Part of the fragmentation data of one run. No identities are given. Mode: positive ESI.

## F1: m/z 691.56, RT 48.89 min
184.0729: 100
185.0764: 28
186.0771: 13

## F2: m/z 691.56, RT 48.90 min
184.0348: 100
185.0483: 30
673.5311: 19
186.0279: 14

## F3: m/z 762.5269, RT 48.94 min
184.0730: 100
577.5170: 29
621.4849: 10
185.0766: 4
95.0850: 3

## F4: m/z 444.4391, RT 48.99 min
115.0620: 100
409.3074: 29
427.4298: 22
426.4465: 16
97.1348: 12
388.3172: 11
191.1234: 10
99.1041: 7
113.0984: 7
125.0768: 7
339.2493: 7
192.1690: 6
127.0757: 6
141.1524: 6
123.1568: 5
109.0781: 5
399.3136: 5
193.2202: 5

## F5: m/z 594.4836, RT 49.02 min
104.1065: 100
594.4840: 68
184.0729: 21
124.9994: 4

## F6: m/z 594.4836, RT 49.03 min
577.5643: 100
576.5780: 81
549.5072: 70
538.3209: 58
585.4814: 20
531.5070: 14
184.0990: 14
586.2004: 12
559.6354: 12
575.7758: 10
537.4420: 10
558.7052: 8
295.2636: 8
517.5181: 8
535.6332: 8
536.6656: 7
548.4886: 7
269.0828: 6

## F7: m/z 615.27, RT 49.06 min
598.1818: 100
239.2821: 15
341.9732: 13
340.1537: 4
341.1044: 4

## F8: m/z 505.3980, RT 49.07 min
487.4993: 100
449.4461: 22
488.4127: 16
447.4854: 16
469.5290: 14
448.7139: 10
446.7337: 6
351.3499: 5
377.4362: 5
347.4291: 5
459.5082: 5
496.9802: 4
421.3528: 3
379.3358: 3
389.7470: 3
137.0803: 3

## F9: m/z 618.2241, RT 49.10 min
599.6465: 100
600.5933: 91
601.5331: 23
559.5327: 22
582.6582: 13
560.5746: 12
309.3258: 10
558.4000: 10
557.4800: 9
506.3914: 7
572.9606: 7
571.7206: 7
581.6550: 7
342.4089: 7
561.4891: 6
504.5416: 6
335.2792: 6
545.3979: 6

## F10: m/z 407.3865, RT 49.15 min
407.3807: 100
123.1166: 84
109.1008: 80
137.1322: 67
113.0593: 63
151.1478: 56
95.0850: 49
294.2471: 40
155.1066: 36
165.1634: 32
389.3767: 31
111.1165: 31
179.1427: 26
97.1007: 25
137.0958: 25
151.1117: 24
165.1270: 22
123.0801: 21

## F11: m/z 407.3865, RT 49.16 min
389.4268: 100
323.3394: 28
281.2729: 24
309.3164: 23
267.2752: 23
295.2872: 22
253.2370: 20
239.2306: 18
351.3838: 18
225.2031: 16
337.3775: 16
197.2002: 13
211.1851: 13
183.1902: 9
371.4299: 9
123.1375: 9
137.1475: 9
169.1750: 9

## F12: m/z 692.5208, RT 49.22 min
184.0428: 100
185.0322: 15
227.1561: 11
255.2327: 11
354.3589: 10
256.2348: 5
228.2155: 3

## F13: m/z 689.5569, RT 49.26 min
184.0506: 100
671.5474: 13
548.4499: 11

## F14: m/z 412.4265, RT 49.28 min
394.4596: 100
395.3810: 29
377.3765: 23
342.3897: 6
301.2459: 6
366.4289: 4
352.3932: 4
351.3168: 4
367.3438: 3

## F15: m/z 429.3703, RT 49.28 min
429.3714: 100
201.1270: 33
165.0907: 11
219.1376: 4
341.0172: 3
173.0957: 3
373.1914: 2
359.0278: 2
163.1115: 2
205.1218: 2
352.3941: 2
177.0905: 2
191.1062: 1

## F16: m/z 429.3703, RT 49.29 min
201.1514: 100
165.0848: 40
341.0420: 30
411.3841: 26
219.1303: 16
373.2864: 16
173.1329: 14
401.3561: 10
205.1425: 9
163.1283: 8
342.0708: 7
359.1375: 6
202.2254: 5
412.3856: 4
317.2809: 4
149.1089: 4
177.1710: 3
191.2110: 3

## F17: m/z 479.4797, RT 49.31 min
461.4623: 100
151.1506: 69
193.1404: 56
443.4475: 52
109.0743: 50
123.1144: 49
125.1184: 45
111.0770: 40
423.2404: 35
165.1454: 34
179.1342: 34
139.1320: 26
207.2009: 20
191.2104: 18
153.1458: 17
435.5201: 15
433.4670: 12
462.4529: 12

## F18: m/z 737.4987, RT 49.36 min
596.4919: 100
552.5146: 57
483.3926: 27
482.4108: 25
661.5006: 22
184.1344: 20
719.6606: 15
679.4956: 15
678.6021: 13
595.4337: 11
311.3269: 9
639.6288: 9
227.1683: 7
625.6097: 6
718.8893: 5
720.4841: 5
691.6572: 5
677.6223: 5

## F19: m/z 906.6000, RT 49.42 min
888.8803: 100
309.2469: 37
889.8431: 33
283.2650: 30
876.1480: 20
848.6099: 19
647.5775: 19
721.8447: 18
623.5548: 16
871.8592: 16
876.7681: 13
651.7222: 12
310.2532: 12
354.9873: 11
791.1531: 10
832.6599: 10
846.5426: 10
713.6387: 10

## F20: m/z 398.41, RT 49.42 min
370.4037: 100
380.3878: 72
354.3725: 17
368.3890: 13
326.3768: 7
298.3101: 6
300.3277: 5
338.3753: 4
338.3382: 4
342.3389: 4
352.3904: 3
352.3612: 3

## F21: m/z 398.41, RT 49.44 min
380.3699: 100
370.4073: 85
381.4031: 20
299.1105: 16
371.3752: 11
354.3888: 10
342.4169: 9
298.2956: 7
300.3448: 6
199.1311: 5
343.2023: 4
314.3112: 3

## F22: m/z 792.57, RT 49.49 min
607.6189: 100
606.6571: 18
605.6331: 14
184.0394: 13
651.5670: 6
774.7554: 5

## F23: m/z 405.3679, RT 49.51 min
293.2282: 100
387.3799: 11
294.3354: 4

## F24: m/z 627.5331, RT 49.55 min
341.3030: 100
339.3173: 10
269.2333: 6
609.6586: 3
345.2415: 3
203.1837: 3

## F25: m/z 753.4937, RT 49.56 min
184.0729: 100
146.9814: 28
570.4562: 19
569.4527: 10
185.0762: 9
548.4739: 8
649.4316: 7
694.4473: 5
547.4690: 4

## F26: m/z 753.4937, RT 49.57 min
694.4854: 100
693.4807: 65
184.0194: 30
707.4890: 25
570.5347: 12
569.4836: 9
735.3669: 9
706.5316: 7
612.6310: 7
736.3397: 6
379.4128: 4
364.2667: 4
649.5000: 4
695.4368: 3

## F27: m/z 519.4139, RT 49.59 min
501.4745: 100
483.4552: 10
463.3679: 9
502.4956: 7
151.1442: 6
207.1377: 5
461.4003: 5
355.3861: 4
473.4817: 4
459.1803: 4
137.1252: 4
462.7631: 4
124.9987: 3
475.4383: 3
432.4126: 3

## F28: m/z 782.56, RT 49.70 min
184.0225: 100
185.0051: 18
641.4750: 13
186.0525: 6
764.5865: 5
695.5175: 3

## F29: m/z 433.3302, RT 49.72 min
289.1438: 100
275.1280: 92
415.4374: 74
127.1079: 68
141.1383: 63
345.0412: 60
85.1057: 40
149.0434: 34
293.1855: 27
307.2754: 25
343.0362: 24
377.3293: 22
344.0039: 16
363.1301: 14
416.3867: 10
375.3526: 8
123.1596: 7
360.7946: 6

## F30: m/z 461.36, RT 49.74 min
289.0715: 100
303.1286: 83
141.1411: 70
155.1150: 58
99.1062: 36
85.1115: 30
307.1992: 27
321.1977: 22
148.9859: 10
443.4581: 7
445.1979: 6
113.1383: 4

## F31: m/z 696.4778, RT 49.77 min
584.3204: 100
528.2573: 79
640.3826: 62
592.3627: 48
363.1707: 45
536.3002: 39
364.1744: 37
648.4224: 36
527.2538: 30
221.1530: 27
583.3156: 22
420.2365: 20
419.2324: 17
472.1948: 17
567.3198: 15
480.2398: 14
511.2586: 14
623.3839: 13

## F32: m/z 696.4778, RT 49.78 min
679.4890: 100
640.4132: 44
648.4682: 30
678.5712: 6
639.4819: 6
633.4409: 4
476.2898: 3
584.4113: 3

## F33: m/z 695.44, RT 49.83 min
639.3962: 100
647.4269: 53
583.3424: 12
475.2548: 10
419.1820: 7
677.4177: 5
621.3615: 4

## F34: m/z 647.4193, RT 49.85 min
591.4417: 100
535.3617: 21
479.2924: 12
629.6473: 6

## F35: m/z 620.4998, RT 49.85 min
104.1065: 100
620.4999: 61
184.0730: 22
124.9995: 4

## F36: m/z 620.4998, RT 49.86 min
602.5366: 100
308.1478: 49
603.5482: 30
601.6663: 23
565.4041: 17
564.4100: 17
560.4828: 9
313.2287: 9
575.5742: 8
543.5062: 8
184.1675: 7
561.5289: 6
584.4346: 6
419.5069: 5
364.1696: 5
585.4949: 5
336.3159: 5
562.4892: 5

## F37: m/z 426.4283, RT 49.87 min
396.4187: 100
384.3827: 69
426.4316: 15
408.4183: 14
378.4081: 12
366.3725: 11
114.0912: 8
324.3635: 7
308.3287: 6
97.1003: 5
340.3544: 5
326.3763: 4

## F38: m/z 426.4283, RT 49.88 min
409.4149: 100
408.4572: 43
396.4637: 36
384.4077: 32
366.4026: 30
391.4271: 11
380.4623: 7
340.4130: 3
397.4208: 3

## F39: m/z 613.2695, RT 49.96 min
596.0192: 100
594.6320: 33
239.2460: 23
340.0217: 9
557.3544: 8
264.2559: 4
578.6006: 3
566.4141: 3

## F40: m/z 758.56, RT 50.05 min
184.0334: 100
185.0447: 26
186.0414: 11

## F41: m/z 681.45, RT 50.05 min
551.3178: 100
607.3804: 81
550.3152: 44
495.2564: 33
513.2661: 23
494.2525: 23
663.4434: 21
512.2628: 18
497.2710: 17
606.3774: 15
569.3290: 12
496.2687: 12
440.2054: 8
441.2093: 7
549.3111: 6
568.3246: 6
553.3348: 6
493.2488: 5

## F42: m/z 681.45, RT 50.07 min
663.4949: 100
625.4452: 86
624.5718: 21
569.3865: 10
609.4157: 7
607.4532: 6
568.3510: 5

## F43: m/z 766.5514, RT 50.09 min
625.5703: 100
679.5358: 54
749.5850: 42
748.6664: 17
581.6082: 16
184.0634: 12
375.2246: 11
707.6204: 8
579.5491: 5
392.3026: 5
668.5536: 5
647.5968: 4
708.6168: 4
341.3793: 4
264.2260: 3
438.3878: 3
543.6147: 3
626.5081: 3

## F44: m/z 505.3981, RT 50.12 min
487.4515: 100
109.1001: 96
95.0851: 94
123.1165: 93
125.1322: 75
121.1012: 59
120.8924: 44
268.9590: 40
323.6859: 40
315.9839: 37
493.3649: 37

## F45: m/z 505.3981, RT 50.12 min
487.5158: 100
449.3709: 17
488.5174: 15
445.4756: 9
469.5400: 8
496.9706: 8
459.5569: 6
486.6645: 5
473.6790: 4
463.4915: 4
421.4527: 4
477.4163: 4
475.4817: 4
333.2655: 3

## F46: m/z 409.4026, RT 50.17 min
109.1008: 100
123.1166: 76
95.0851: 69
97.1007: 68
111.1165: 55
327.2287: 45
137.1324: 31
366.4081: 31
353.0941: 30
121.1009: 27
135.1171: 26
376.3940: 25
149.1318: 25
125.0959: 21
107.0852: 20
151.1479: 19
111.0801: 18
99.0798: 17

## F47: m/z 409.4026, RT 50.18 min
391.3530: 100
409.4062: 49
373.3646: 19
392.4165: 12
367.2102: 11
297.2605: 10
353.2821: 10
311.2861: 9
325.4007: 9
339.2437: 8
269.2299: 8
123.1035: 7
241.1532: 7
255.1976: 6
382.4451: 6
283.3099: 5
111.1014: 5
199.2187: 5

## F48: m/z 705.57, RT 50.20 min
184.0483: 100
185.0273: 23
687.6102: 11
186.0103: 8
686.5968: 5

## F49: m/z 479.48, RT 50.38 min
461.4937: 100
423.2719: 67
151.1314: 66
109.0934: 47
443.4747: 45
193.2012: 39
123.1209: 38
125.1145: 37
462.4037: 32
165.1546: 31
137.1092: 30
111.0813: 30
179.1902: 22
139.1345: 17
435.4799: 17
207.1755: 16
191.1944: 14
424.3091: 10

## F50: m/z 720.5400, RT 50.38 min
184.0729: 100
185.0764: 25
186.0771: 10

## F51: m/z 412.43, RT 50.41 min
394.4034: 100
300.3253: 71
338.3408: 30
301.1396: 26
356.3881: 10
282.3141: 10
370.4010: 9
95.0850: 7
326.3798: 6
351.3609: 5
384.4134: 4
96.0878: 4
382.4075: 3

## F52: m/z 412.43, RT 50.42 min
394.4564: 100
300.3651: 31
301.2909: 9
356.4248: 6
282.3287: 5
352.3945: 3
377.4231: 3

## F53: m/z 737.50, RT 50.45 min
184.0729: 100
552.5067: 14
185.0768: 13
661.4351: 9
186.0783: 3

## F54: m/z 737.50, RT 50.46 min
552.6158: 100
679.5397: 53
184.0344: 21
551.6627: 14
719.6541: 10
678.5798: 7
720.5923: 5
596.5945: 5
681.6017: 4
625.7122: 3
185.1612: 3

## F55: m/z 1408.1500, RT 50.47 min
704.6106: 100
703.6698: 77
887.7019: 74
886.7108: 47
705.5858: 27
888.6643: 26
718.6300: 4
717.6357: 3
686.6318: 3

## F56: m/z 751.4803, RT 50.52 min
184.0729: 100
647.4203: 63
185.0765: 12

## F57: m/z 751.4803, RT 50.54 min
705.4531: 100
647.4088: 18
184.0124: 14

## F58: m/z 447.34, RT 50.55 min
149.0230: 100
343.0145: 41
361.0247: 28
149.0447: 9
359.0303: 7
341.0184: 6
149.0591: 5
342.0173: 5
431.0830: 5
167.0321: 4

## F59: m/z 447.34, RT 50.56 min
431.0982: 100
289.1001: 87
141.1155: 73
307.1495: 25
99.0944: 17
148.9969: 7
430.4592: 5
429.3801: 4

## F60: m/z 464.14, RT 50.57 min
343.0148: 100
361.0251: 69
431.0881: 30
149.0444: 26
341.0154: 20
351.3211: 20
342.0187: 15
359.0278: 8
131.9655: 8
376.6983: 7
147.0666: 7
355.0720: 6
125.1536: 6
269.0638: 6
302.3642: 6
243.7584: 6
144.0380: 6
161.0068: 6

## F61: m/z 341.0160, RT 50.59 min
324.9963: 100
325.9776: 55
323.3151: 19
285.2703: 11
265.9685: 5
123.0511: 5
326.9982: 5
111.1529: 4
283.3081: 4

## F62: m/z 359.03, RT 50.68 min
163.1480: 100
191.1800: 96
217.1838: 61
97.1073: 58
251.8471: 57
133.9166: 54
168.8234: 54
203.1438: 51

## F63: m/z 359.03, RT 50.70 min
341.3260: 100
303.3692: 30
284.2573: 24
350.2385: 22
165.0938: 16
289.3413: 13
327.2560: 11
123.1526: 11
247.1359: 11
272.2013: 9
215.2321: 9
285.2719: 8
201.0262: 7
151.1821: 7
219.1679: 6

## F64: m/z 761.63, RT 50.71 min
184.0016: 100
576.5339: 97
744.7040: 16
621.4944: 16
743.5695: 15
703.6018: 15
185.0014: 12
702.6492: 9
483.3355: 6
575.5316: 6
620.6225: 5
725.3391: 4
726.5019: 4
753.2355: 3
523.4150: 3
408.4893: 3

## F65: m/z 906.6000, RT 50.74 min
309.3308: 100
888.7404: 61
848.6447: 17
721.6629: 16
862.9080: 14
766.2999: 13
883.9721: 13
429.0419: 11
871.7226: 11
794.6539: 10
889.8253: 10
853.8162: 10
577.6447: 9
818.1005: 9
651.6920: 7
847.6144: 7
746.9673: 7
255.2718: 7

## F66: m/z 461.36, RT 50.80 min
445.2091: 100
289.1190: 71
303.2090: 66
141.0981: 51
99.1349: 29
321.1670: 16
443.5245: 14
307.2411: 14
195.1181: 13
149.1019: 6
113.1136: 5
339.2271: 3

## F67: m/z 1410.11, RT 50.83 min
889.7831: 100
706.6819: 82
703.7158: 69
890.7045: 53
704.7168: 36
707.6099: 35
889.0573: 15
705.8719: 14
720.7315: 8
887.9576: 7
721.6847: 4
717.6825: 4
886.8369: 3

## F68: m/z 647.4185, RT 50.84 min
647.4207: 100
591.3586: 38
535.2960: 31
479.2333: 8
423.1707: 1

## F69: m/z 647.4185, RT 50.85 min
591.4039: 100
535.3369: 12
592.0491: 4
479.2422: 3

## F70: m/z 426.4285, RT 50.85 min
408.4188: 100
396.4186: 92
384.3831: 53
426.4294: 50
378.4073: 10
116.0699: 7
146.0806: 7

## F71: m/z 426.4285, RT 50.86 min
409.4076: 100
408.4915: 94
396.4458: 34
384.3850: 28
407.7953: 7
380.4604: 6
391.4170: 5
272.3022: 3

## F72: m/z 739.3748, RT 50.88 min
184.0729: 100
598.4880: 19
185.0762: 10
648.4222: 9
155.0100: 7
311.2582: 7
312.2607: 7
95.0851: 4
211.0360: 4
121.1011: 3

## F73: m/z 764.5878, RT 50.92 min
706.5703: 100
579.6259: 91
623.5444: 71
184.0563: 21
578.5127: 8
577.5986: 5

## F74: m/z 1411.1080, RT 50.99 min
706.6663: 100
890.7200: 17
891.7212: 15
720.5920: 15
705.9710: 15
707.6072: 14
889.7445: 12
704.7202: 11
708.6161: 9
703.7003: 6
892.6997: 3

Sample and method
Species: Homo sapiens
MS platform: LTQ Orbitrap Velos
Preparation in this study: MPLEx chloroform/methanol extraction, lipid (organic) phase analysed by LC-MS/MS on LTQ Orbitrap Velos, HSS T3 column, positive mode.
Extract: MPLEx chloroform phase (lipids)
Treatment: icMERS-CoV infection
Material: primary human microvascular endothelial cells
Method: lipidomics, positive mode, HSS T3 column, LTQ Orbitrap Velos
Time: 0 h
Title: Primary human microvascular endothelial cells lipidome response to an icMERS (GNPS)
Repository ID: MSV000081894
